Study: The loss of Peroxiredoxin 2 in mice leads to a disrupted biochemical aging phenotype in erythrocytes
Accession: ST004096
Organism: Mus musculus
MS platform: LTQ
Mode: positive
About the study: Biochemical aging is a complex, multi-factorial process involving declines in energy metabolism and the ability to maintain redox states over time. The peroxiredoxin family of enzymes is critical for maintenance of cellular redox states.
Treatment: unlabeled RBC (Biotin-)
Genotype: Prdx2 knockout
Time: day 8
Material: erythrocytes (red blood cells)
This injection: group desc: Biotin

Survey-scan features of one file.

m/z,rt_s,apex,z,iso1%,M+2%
646.4,322,3.0e4,-,-,-
665.7,322,2.6e4,-,-,-
664.5,322,2.1e4,-,-,-
838.2,322,2.0e4,-,-,-
218.2,322,1.8e4,-,-,-
127.2,322,1.5e4,-,-,-
226.3,322,1.3e4,-,-,-
496.1,322,3.3e4,-,-,-
388.2,322,2.7e4,-,-,-
754.0,322,2.5e4,-,-,-
511.2,322,2.3e4,-,-,-
282.2,322,2.1e4,-,-,-
552.6,322,1.7e4,-,-,-
846.4,322,9.6e3,-,-,-
379.4,322,5.6e4,-,-,-
271.2,322,5.6e4,-,-,-
303.4,322,5.4e4,-,-,-
500.1,322,5.0e4,-,-,-
241.2,322,3.8e4,-,-,-
522.1,322,3.6e4,-,-,-
349.2,322,2.7e4,-,-,-
485.3,322,2.6e4,-,-,-
543.3,322,2.1e4,-,-,-
242.2,322,2.0e4,-,-,-
501.4,322,1.8e4,-,-,-
841.1,322,1.8e4,-,-,-
850.2,322,9.0e3,-,-,-
309.3,323,5.0e4,-,-,-
287.2,323,4.9e4,-,-,-
476.2,323,4.3e4,-,-,-
453.4,323,4.3e4,-,-,-
259.2,323,3.3e4,-,-,-
797.6,323,3.0e4,-,-,-
777.9,323,2.9e4,-,-,-
716.4,323,1.9e4,-,-,-
683.6,323,1.8e4,-,-,-
518.4,323,1.6e4,-,-,-
529.5,323,1.3e4,-,-,-
815.5,323,2.6e4,-,-,-
856.2,323,2.2e4,-,-,-
689.6,323,1.8e4,-,-,-
576.3,323,1.7e4,-,-,-
641.1,323,1.4e4,-,-,-
131.3,323,1.4e4,-,-,-
266.3,323,1.4e4,-,-,-
190.1,323,1.3e4,-,-,-
220.1,323,1.3e4,-,-,-
863.2,323,1.2e4,-,-,-
392.1,324,5.6e4,-,-,-
414.2,324,5.2e4,-,-,-
264.2,324,4.8e4,-,-,-
269.3,324,3.3e4,-,-,-
742.6,324,3.2e4,-,-,-
728.7,324,2.9e4,-,-,-
537.3,324,2.7e4,-,-,-
195.2,324,2.7e4,-,-,-
666.4,324,1.9e4,-,-,-
821.6,324,1.8e4,-,-,-
170.2,324,1.5e4,-,-,-
352.2,324,5.4e4,-,-,-
210.2,324,3.6e4,-,-,-
719.7,324,3.1e4,-,-,-
742.4,324,3.0e4,-,-,-
236.2,324,2.7e4,-,-,-
672.8,324,2.4e4,-,-,-
738.0,324,2.0e4,-,-,-
237.2,324,1.7e4,-,-,-
732.2,324,1.5e4,-,-,-
720.5,325,6.3e4,1,54,-
489.1,325,5.8e4,1,51,-
331.2,325,3.9e4,-,-,-
446.3,325,3.3e4,-,-,-
492.5,325,2.6e4,-,-,-
844.2,325,2.3e4,-,-,-
495.4,325,1.9e4,-,-,-
730.5,325,1.8e4,-,-,-
501.3,325,1.7e4,-,-,-
579.7,325,1.3e4,-,-,-
412.1,325,6.2e4,-,-,-
316.1,325,4.2e4,-,-,-
336.7,325,4.0e4,-,-,-
746.9,325,3.3e4,-,-,-
808.6,325,3.3e4,-,-,-
856.5,325,2.1e4,-,-,-
493.4,325,1.8e4,-,-,-
514.2,325,1.6e4,-,-,-
233.4,325,1.5e4,-,-,-
194.3,325,8.8e3,-,-,-
299.2,325,5.5e4,-,-,-
452.2,325,3.2e4,-,-,-
534.1,325,2.6e4,-,-,-
570.3,325,2.2e4,-,-,-
614.3,325,2.0e4,-,-,-
523.1,325,1.8e4,-,-,-
564.4,325,1.1e4,-,-,-
568.4,326,5.6e4,-,-,-
449.4,326,4.0e4,-,-,-
872.7,326,3.2e4,-,-,-
867.6,326,2.6e4,-,-,-
160.4,326,1.9e4,-,-,-
